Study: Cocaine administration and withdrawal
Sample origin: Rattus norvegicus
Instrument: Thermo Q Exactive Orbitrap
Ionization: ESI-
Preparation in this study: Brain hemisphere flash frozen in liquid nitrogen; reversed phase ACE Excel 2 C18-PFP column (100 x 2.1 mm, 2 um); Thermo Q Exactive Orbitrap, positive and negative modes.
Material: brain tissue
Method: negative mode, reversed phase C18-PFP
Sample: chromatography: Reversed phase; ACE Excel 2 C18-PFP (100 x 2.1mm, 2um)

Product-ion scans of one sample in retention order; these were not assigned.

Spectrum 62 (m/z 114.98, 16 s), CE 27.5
strong (>30%): 114.94
weak (<5%): 59.06 70.96 96.90

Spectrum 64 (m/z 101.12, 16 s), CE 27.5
strong (>30%): 100.94
weak (<5%): 56.91

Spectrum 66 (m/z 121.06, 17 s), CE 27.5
strong (>30%): 120.95
weak (<5%): 76.89 93.10

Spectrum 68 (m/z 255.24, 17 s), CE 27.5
strong (>30%): 236.89
medium (5-30%): 211.13 234.01 237.74 255.24
weak (<5%): 114.03 170.19 185.23 193.17 246.90

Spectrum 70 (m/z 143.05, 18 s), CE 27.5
strong (>30%): 142.98
medium (5-30%): 98.90
weak (<5%): 97.92 114.03 124.87

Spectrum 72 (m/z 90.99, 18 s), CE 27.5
strong (>30%): 91.02
medium (5-30%): 59.01
weak (<5%): 70.90 88.95

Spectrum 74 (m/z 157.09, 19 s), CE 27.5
strong (>30%): 157.07
medium (5-30%): 112.96 138.99
weak (<5%): 94.95 98.99 100.95 110.95 112.08 116.89 125.01 128.08

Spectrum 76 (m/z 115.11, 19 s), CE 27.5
strong (>30%): 114.97
weak (<5%): 70.95 86.98 96.97

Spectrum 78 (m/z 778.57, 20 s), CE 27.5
strong (>30%): 718.34 738.97
medium (5-30%): 608.76 742.30 747.71 759.78 760.51
weak (<5%): 720.71

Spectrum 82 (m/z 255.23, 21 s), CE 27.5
strong (>30%): 236.90 255.09
medium (5-30%): 227.13 236.16 245.90 247.21
weak (<5%): 179.08 198.18 211.16 211.79 224.23 228.26 232.38 237.75

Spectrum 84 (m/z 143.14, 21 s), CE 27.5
strong (>30%): 143.02
medium (5-30%): 125.11
weak (<5%): 99.05 113.08 113.89 115.06 126.19

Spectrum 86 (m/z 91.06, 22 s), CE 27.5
strong (>30%): 90.93
medium (5-30%): 71.06
weak (<5%): 59.00 88.92
